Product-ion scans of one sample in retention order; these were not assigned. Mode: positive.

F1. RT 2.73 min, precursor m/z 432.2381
m/z (Th)	rel_int
56.9320	248
71.0100	384
85.0920	338
98.9970	999
119.1110	677
120.0881	261
135.0260	146
136.0320	220
148.9880	341
169.0180	128
208.7610	202
210.1460	122
210.9900	321
371.0381	126

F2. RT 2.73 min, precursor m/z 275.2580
m/z (Th)	rel_int
56.9830	668
105.0590	293
119.1030	359
121.0981	409
123.0830	334
135.0510	311
136.9660	372
163.0480	316
173.0160	286
174.9050	287
187.1750	273
199.1391	473
219.1720	339
257.0310	999

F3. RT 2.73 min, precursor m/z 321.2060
m/z (Th)	rel_int
95.0430	166
98.9420	999
109.1030	100
111.1290	88
120.9170	243
135.1610	100
147.9191	100
148.9230	84
177.1020	83
184.9760	163
243.0411	113
264.9211	97
294.6851	87
303.0210	319

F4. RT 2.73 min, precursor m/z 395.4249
m/z (Th)	rel_int
56.8960	785
70.9580	347
85.0510	761
87.0701	750
98.9531	553
109.1280	605
177.0280	742
266.8860	689
288.2251	457
289.0661	370
331.7160	590
333.3730	468
349.2350	347
377.2230	999

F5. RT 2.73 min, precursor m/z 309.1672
m/z (Th)	rel_int
56.9780	482
91.0331	200
102.1230	123
109.1050	161
117.1090	309
121.0480	291
123.0000	999
137.1081	124
151.1030	100
175.0800	120
179.0321	91
197.1781	109
290.7310	102
291.1260	171

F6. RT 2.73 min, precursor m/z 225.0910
m/z (Th)	rel_int
54.9940	999
56.0120	459
57.0220	179
59.8961	235
72.9891	310
74.0301	111
81.0460	151
83.0331	462
84.0340	389
88.0400	131
95.0590	255
109.0880	122
200.0780	268
210.1210	167

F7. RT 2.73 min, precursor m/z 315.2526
m/z (Th)	rel_int
54.9650	426
56.9810	335
70.9640	389
81.0910	429
91.0250	781
92.0270	412
93.0980	212
121.0650	512
139.1190	999
149.0690	679
149.9680	298
203.0960	826
225.0500	236
226.0961	491

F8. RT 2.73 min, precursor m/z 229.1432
m/z (Th)	rel_int
54.9561	122
69.0510	231
70.9000	38
83.0760	85
88.1021	81
95.0691	80
99.9990	999
108.0210	719
109.0321	47
114.0800	146
115.1380	109
123.0350	42
151.0301	79
201.0671	42

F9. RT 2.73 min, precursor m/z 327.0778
m/z (Th)	rel_int
88.0781	50
90.9501	120
95.0300	49
98.9390	262
154.0330	50
221.0070	653
225.0001	274
228.1861	45
233.1641	54
233.9920	49
238.2510	56
238.9750	999
252.0080	123
309.9890	46

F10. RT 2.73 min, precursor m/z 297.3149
m/z (Th)	rel_int
54.8951	345
56.9870	214
68.9781	132
72.9540	212
83.0861	177
90.9850	301
93.0971	153
97.0920	216
125.0961	100
225.0070	451
227.1030	999
228.7830	108
229.1080	119
283.1440	160

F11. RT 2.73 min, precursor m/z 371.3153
m/z (Th)	rel_int
72.9960	737
74.9290	214
91.0590	759
93.0760	265
100.9970	215
101.9721	231
111.0870	379
112.0660	320
129.0800	410
150.9910	300
284.9880	430
286.9190	934
355.0110	473
357.1220	999

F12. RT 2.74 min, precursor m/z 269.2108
m/z (Th)	rel_int
57.0480	88
68.9460	35
81.0650	42
83.0780	38
85.0150	23
95.0191	24
99.0571	999
111.0910	30
123.0280	20
125.1390	25

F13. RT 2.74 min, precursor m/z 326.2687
m/z (Th)	rel_int
56.9610	402
59.0160	999
71.0831	226
85.0490	186
88.0001	190
89.0610	159
117.0290	278
121.1281	235
149.0570	117
164.9940	184
165.9780	87
183.1150	414
185.1380	111
273.2050	110

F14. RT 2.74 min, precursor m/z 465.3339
m/z (Th)	rel_int
91.0850	321
222.9190	343
223.9940	119
343.8970	238
353.1380	144
359.9620	284
360.9790	353
361.8540	999
362.1890	344
405.2021	177
431.8040	576
432.1750	128
447.0140	231
448.2670	137

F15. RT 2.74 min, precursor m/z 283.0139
m/z (Th)	rel_int
88.0751	388
142.0681	999

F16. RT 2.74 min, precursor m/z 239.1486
m/z (Th)	rel_int
54.9390	125
56.8890	342
71.0610	126
95.0880	205
97.1010	195
105.0990	153
108.9940	170
135.1670	120
149.0130	138
156.9370	332
158.9711	180
185.0151	150
196.9670	999
223.1360	211

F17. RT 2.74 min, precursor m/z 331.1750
m/z (Th)	rel_int
54.9400	55
56.9480	72
92.0790	76
98.9911	999
100.9820	58
108.0010	389
113.0380	52
117.1170	73
149.1140	84
175.0641	53
203.0161	58
228.9490	100
238.1331	80
271.0630	77

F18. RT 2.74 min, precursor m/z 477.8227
m/z (Th)	rel_int
149.1281	999
167.0031	881
227.1721	647
228.1660	849
239.8231	624
295.0010	538
298.0901	688
300.0280	497
301.7840	461
372.1060	648
372.4100	435
378.7461	590
418.8891	561
450.8651	519

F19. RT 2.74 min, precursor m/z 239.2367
m/z (Th)	rel_int
56.9271	231
59.0050	104
69.0200	105
72.9580	241
89.0411	314
91.0701	499
95.1021	110
105.0620	310
109.0750	111
123.0900	190
133.0141	209
163.0250	121
164.9701	111
221.1360	999

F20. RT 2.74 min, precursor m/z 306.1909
m/z (Th)	rel_int
54.9390	62
56.9000	88
72.9330	154
88.0470	192
99.0920	999
113.0730	94
144.9980	70
165.0710	155
173.0050	62
219.1490	71
260.0361	103
270.1430	63
271.0490	72
288.2151	83

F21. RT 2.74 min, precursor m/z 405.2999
m/z (Th)	rel_int
57.0241	541
71.0340	999
149.0110	998
224.0350	657
225.0330	427
226.0700	384
226.9641	752
228.0631	779
239.1080	462
240.0800	444
241.1231	459
242.0150	586
297.0380	441
298.0291	747

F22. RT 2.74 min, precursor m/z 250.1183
m/z (Th)	rel_int
56.9730	457
59.0341	544
78.9990	337
81.0221	953
90.9230	531
99.0650	410
101.0390	999
119.0031	322
162.1070	803
194.1370	448
204.1250	593
208.0891	345
224.8441	355
232.1780	771

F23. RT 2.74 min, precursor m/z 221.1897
m/z (Th)	rel_int
72.9641	359
74.9470	29
91.0650	999
93.0230	37
95.0360	146
105.0610	68
123.0591	20
137.0851	24
142.9660	47
161.0380	32
179.1281	33

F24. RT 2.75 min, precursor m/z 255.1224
m/z (Th)	rel_int
54.9391	316
56.9440	999
69.0480	540
70.9621	318
83.0790	506
85.1160	379
95.1340	366
99.0100	378
121.0181	447
123.0021	353
135.0420	255
142.1221	280
199.1150	263
237.1060	283

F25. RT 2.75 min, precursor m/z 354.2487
m/z (Th)	rel_int
56.9040	254
58.9850	761
71.0720	134
86.0720	143
86.9970	999
87.9430	200
99.0470	456
100.9481	263
103.0400	590
165.0180	158
203.0010	147
210.2621	135
319.1060	180
336.1931	271

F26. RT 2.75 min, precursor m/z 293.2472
m/z (Th)	rel_int
56.9190	143
58.9380	101
68.9950	54
71.0041	74
95.0500	61
97.0640	60
101.0970	999
123.0990	175
135.0350	78
143.0001	54
148.9900	149
181.1520	55
257.1270	72
275.0591	85

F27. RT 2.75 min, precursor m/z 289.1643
m/z (Th)	rel_int
54.8921	398
57.0441	350
70.9940	247
81.0201	315
85.0230	299
90.9500	634
95.1081	251
98.9461	999
123.1000	305
157.0060	221
174.9740	252
229.0750	360
243.1230	349
271.0420	396

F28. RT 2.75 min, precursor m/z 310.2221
m/z (Th)	rel_int
58.9530	708
59.8910	139
101.0370	999
121.0190	80
123.0941	57
124.0291	75
131.0211	86
149.0921	89
168.9831	69
176.9310	69
250.0090	60
264.9640	121
265.3060	199
292.1190	77

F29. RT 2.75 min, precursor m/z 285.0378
m/z (Th)	rel_int
54.9170	385
56.9391	494
70.9971	227
88.0260	427
98.9911	999
142.0551	814
142.9800	479
144.1210	690
159.9640	793
161.0570	219
170.1690	287
215.8140	210
243.9910	331
268.9500	393

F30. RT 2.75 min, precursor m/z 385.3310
m/z (Th)	rel_int
72.9761	139
91.0330	164
99.0220	193
148.9711	215
160.0410	54
167.0110	127
221.1190	399
225.0240	999
227.0600	174
239.0230	469
280.9611	50
295.0161	174
299.0710	262
312.9710	52

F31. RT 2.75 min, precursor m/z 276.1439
m/z (Th)	rel_int
94.9130	71
99.0190	999
116.8971	64
124.1350	68
160.8260	88
175.1691	89
185.0200	107
190.8400	79
203.8620	212
217.8791	69
222.1041	323
230.8380	58
234.2980	86
252.0540	93

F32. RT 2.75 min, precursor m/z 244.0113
m/z (Th)	rel_int
54.9160	712
72.9861	247
83.0721	999
84.9460	60
95.0640	28
103.0300	42
111.9950	84
129.9970	46
131.9510	50
157.9260	52
159.9420	286
215.9840	84
226.1180	54
233.9660	30

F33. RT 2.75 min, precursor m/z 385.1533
m/z (Th)	rel_int
73.0200	225
90.9591	290
149.0100	203
161.9490	164
167.0470	246
221.1810	223
223.1451	299
225.0900	666
226.0251	290
227.0020	999
239.0000	213
241.0170	477
297.0970	239
301.1070	296

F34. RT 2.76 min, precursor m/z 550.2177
m/z (Th)	rel_int
150.1101	477
220.9580	463
221.9920	810
223.0181	539
224.0300	404
226.0351	389
227.0491	611
239.0730	999
240.1710	775
241.0560	702
242.0670	591
296.1000	566
298.1020	511
372.2241	566

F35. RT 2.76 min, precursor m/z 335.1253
m/z (Th)	rel_int
56.9210	420
64.9730	370
90.9750	298
99.1100	274
113.0750	418
199.8900	579
201.8920	376
227.9470	357
229.1950	291
257.9320	353
277.0360	282
282.7711	503
301.9350	331
318.0750	999

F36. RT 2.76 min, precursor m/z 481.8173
m/z (Th)	rel_int
336.7650	570
339.8980	692
340.3651	504
358.8260	493
370.1980	515
385.7551	565
389.3640	477
397.1860	635
408.0531	654
414.1450	730
425.6950	999
425.9980	517
443.8511	489
463.4631	817

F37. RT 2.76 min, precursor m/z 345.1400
m/z (Th)	rel_int
91.0081	53
95.0700	59
132.9840	54
203.2370	59
204.0820	191
204.9220	67
222.0970	999
254.7841	73
271.0091	51
287.2160	59
299.1800	70
303.2301	57
327.0990	71
328.0430	60

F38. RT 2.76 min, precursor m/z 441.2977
m/z (Th)	rel_int
99.0191	999
315.1981	22
352.1030	412
373.2300	22
423.0380	29

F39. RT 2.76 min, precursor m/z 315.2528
m/z (Th)	rel_int
54.9570	705
57.0510	999
70.9940	429
81.0810	396
82.9631	248
98.9470	230
99.9860	215
139.0071	324
154.8880	223
203.9761	473
216.1461	297
226.9701	790
260.0461	703
263.1711	244

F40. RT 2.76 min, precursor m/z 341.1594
m/z (Th)	rel_int
57.0320	246
68.9731	111
71.0660	135
72.9830	605
74.0191	229
85.0421	98
91.0070	621
92.0170	287
99.0311	999
175.0560	79
182.0170	76
288.7980	258
306.7910	113
325.8610	443

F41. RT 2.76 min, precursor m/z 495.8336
m/z (Th)	rel_int
90.9481	258
148.1120	258
293.3260	219
333.8420	203
359.1800	198
360.7340	197
393.0050	200
396.8831	188
420.1181	188
424.6760	247
428.4430	216
428.9140	288
458.0271	185
478.9130	999

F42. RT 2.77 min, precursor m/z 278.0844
m/z (Th)	rel_int
56.9200	130
60.0360	999
64.9890	59
87.0400	55
98.9280	49
124.1291	92
137.9800	53
162.1150	54
173.0620	53
218.0410	67
218.8520	52
219.1980	102
236.2010	178
260.1960	58

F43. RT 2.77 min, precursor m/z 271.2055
m/z (Th)	rel_int
57.0241	644
69.0160	379
84.9690	427
88.0580	592
94.9710	362
99.0090	627
111.0080	366
123.1041	314
130.0480	597
142.0410	999
149.0491	350
197.0351	346
228.9891	573
253.1130	656

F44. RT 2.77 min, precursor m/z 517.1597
m/z (Th)	rel_int
73.0150	148
91.0810	209
149.0371	138
166.8450	144
221.0130	999
225.0920	812
239.1580	906
269.1200	121
295.0821	190
355.0891	498
380.7711	107
411.3390	104
424.8931	135
499.1711	155

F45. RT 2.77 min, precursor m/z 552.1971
m/z (Th)	rel_int
148.9880	242
167.0840	184
221.1210	572
223.0360	399
225.0250	346
225.9110	179
227.0640	334
239.0420	999
240.0380	285
241.0060	489
297.1471	311
298.9970	258
301.0300	255
371.1080	389

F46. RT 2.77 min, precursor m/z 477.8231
m/z (Th)	rel_int
167.1591	366
226.8950	348
241.0000	733
281.2020	379
297.0840	390
298.9850	358
306.1481	422
340.0720	352
343.9071	671
345.3910	347
348.6860	383
373.0410	999
389.0930	424
405.7460	493

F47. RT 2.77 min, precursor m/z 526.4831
m/z (Th)	rel_int
83.1150	94
83.8961	158
100.0431	999
108.0040	86
114.0790	90
294.0191	91
334.7811	240
375.7840	225
386.3220	92
395.8610	95
408.4001	91
438.8520	105
441.2030	199
450.8260	117

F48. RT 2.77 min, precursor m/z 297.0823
m/z (Th)	rel_int
56.9281	517
69.0181	250
73.0530	380
80.8870	265
83.0440	303
87.0421	368
91.0760	517
99.0291	475
123.0671	249
226.0891	535
227.0410	954
227.8790	999
282.1001	405
284.1391	275

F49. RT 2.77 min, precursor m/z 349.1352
m/z (Th)	rel_int
58.9060	110
101.0750	999
120.9671	133
123.1220	172
132.9690	160
135.0661	107
172.1600	122
201.8241	106
228.0181	374
230.9691	135
258.1250	122
278.8250	103
291.0840	136
333.0190	237

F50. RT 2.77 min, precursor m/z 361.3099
m/z (Th)	rel_int
56.9571	440
95.1101	310
98.9911	411
102.0880	260
106.9870	275
124.9270	328
129.0400	830
141.8821	744
157.0350	284
163.0081	624
164.0000	480
185.0701	999
205.1570	301
343.1820	545

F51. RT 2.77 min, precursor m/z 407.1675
m/z (Th)	rel_int
56.8910	775
108.9160	479
136.0000	643
145.1810	539
166.9410	507
213.0040	610
225.1361	868
260.9701	487
269.1330	631
283.7960	638
293.1020	450
338.7360	437
343.0850	999
389.2570	793

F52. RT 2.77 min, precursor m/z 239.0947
m/z (Th)	rel_int
56.9731	212
72.9730	253
89.0310	243
91.0470	253
94.9940	125
96.0841	157
105.1450	189
123.1140	131
133.1430	174
145.0531	115
158.0220	286
180.0411	128
195.1560	180
222.0420	999

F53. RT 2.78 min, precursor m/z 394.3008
m/z (Th)	rel_int
56.9890	501
122.0431	388
125.9850	754
142.0720	597
148.9571	562
150.9030	401
191.2000	999
198.8580	733
225.0231	465
272.2550	587
314.7461	533
325.7690	459
341.0230	507
359.1100	616

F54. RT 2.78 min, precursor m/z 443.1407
m/z (Th)	rel_int
56.9710	67
71.0431	103
121.1150	34
139.1030	123
148.9840	33
167.0120	21
185.0950	279
203.1730	999
221.0600	23
222.0130	38
239.2040	44
240.1160	41
315.1650	26

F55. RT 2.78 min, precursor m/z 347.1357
m/z (Th)	rel_int
56.9020	165
80.9130	239
95.0980	342
99.0021	338
107.9700	999
108.9780	217
111.0080	173
129.0630	348
165.9461	166
223.9330	969
250.9970	216
283.2970	187
300.8600	165
329.0500	524

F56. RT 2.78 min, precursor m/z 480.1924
m/z (Th)	rel_int
166.9380	554
223.1110	933
225.0301	668
226.9660	586
239.1691	380
240.9831	669
242.0020	457
297.0110	379
298.9271	430
301.1950	999
357.2040	496
370.9630	330
373.0010	761
480.1950	984

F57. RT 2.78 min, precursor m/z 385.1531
m/z (Th)	rel_int
56.9451	131
71.0451	179
73.0070	132
91.1100	94
100.9120	274
109.0290	98
111.0040	591
129.0650	999
146.9920	531
227.1391	143
228.0670	142
242.0681	122
285.0350	149
354.8750	99

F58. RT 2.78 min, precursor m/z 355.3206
m/z (Th)	rel_int
57.0290	50
67.0240	28
70.9800	24
73.0751	703
86.8880	22
91.0881	735
98.9980	21
121.0150	22
227.1840	24
267.0061	36
268.9160	171
284.9930	999
319.0560	28
337.1970	24

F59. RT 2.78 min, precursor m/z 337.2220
m/z (Th)	rel_int
56.9250	612
58.9720	999
65.0160	344
68.9170	335
85.0781	553
105.1000	341
120.8970	363
123.0861	990
166.9740	404
239.2601	377
249.0390	600
300.8920	400
308.9310	859
319.1730	438

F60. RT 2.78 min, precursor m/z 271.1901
m/z (Th)	rel_int
57.0010	999
69.0100	359
70.9510	676
81.0561	419
88.0071	625
95.0221	566
97.0580	373
122.9330	571
141.9871	969
159.0290	399
189.1651	340
200.9680	376
228.8671	836
253.0610	515

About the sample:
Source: Homo sapiens
Mass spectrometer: Orbitrap Eclipse
Preparation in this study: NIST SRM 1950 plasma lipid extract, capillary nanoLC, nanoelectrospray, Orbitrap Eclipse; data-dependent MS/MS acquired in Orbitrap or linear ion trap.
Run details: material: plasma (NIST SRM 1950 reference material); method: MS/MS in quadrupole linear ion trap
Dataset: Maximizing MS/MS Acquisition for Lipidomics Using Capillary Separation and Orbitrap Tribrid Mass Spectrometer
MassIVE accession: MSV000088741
